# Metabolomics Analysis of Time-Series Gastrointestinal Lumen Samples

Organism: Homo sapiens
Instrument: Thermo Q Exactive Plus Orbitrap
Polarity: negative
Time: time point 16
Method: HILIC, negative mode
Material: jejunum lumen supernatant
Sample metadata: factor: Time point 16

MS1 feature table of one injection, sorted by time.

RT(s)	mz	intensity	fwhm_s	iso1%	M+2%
547	584.340	9.7e4	3	36	-
548	317.146	1.1e5	3	18	-
548	149.044	5.7e5	5	-	-
548	75.007	1.0e5	4	-	-
548	317.054	9.4e4	2	13	-
548	473.199	3.8e5	3	21	4
548	247.093	3.8e5	3	10	-
549	232.093	3.0e5	3	10	-
549	419.177	8.9e4	2	21	-
549	132.866	2.0e5	11	-	-
549	221.059	1.2e5	3	10	-
549	100.932	1.6e5	2	-	-
549	243.059	1.2e5	3	10	-
549	61.987	9.5e4	5	-	-
549	333.140	9.2e4	3	13	-
549	145.060	1.5e5	3	-	-
549	295.102	9.0e4	28	-	-
550	259.012	2.3e5	2	-	-
550	379.100	1.2e5	4	19	30
550	457.277	7.8e4	3	24	-
550	216.098	3.8e5	3	11	-
551	246.109	2.7e5	3	11	-
551	276.119	1.9e5	4	14	-
551	335.059	2.3e5	2	10	-
551	447.134	7.7e4	2	8	-
551	482.235	4.4e5	3	22	4
551	290.069	2.1e5	3	13	7
551	258.181	1.1e5	3	16	-
551	432.209	9.1e4	2	16	-
552	116.927	1.6e5	6	-	-
552	115.919	8.8e4	22	-	-
552	61.987	7.9e4	1	-	-
552	75.007	1.1e5	5	-	-
552	112.984	6.0e5	12	3	-
552	331.125	4.0e5	3	13	-
552	247.043	8.7e4	12	-	-
554	202.082	5.6e5	3	7	-
554	233.077	3.2e5	3	12	-
555	222.043	2.3e5	3	11	-
555	273.070	8.0e4	3	-	-
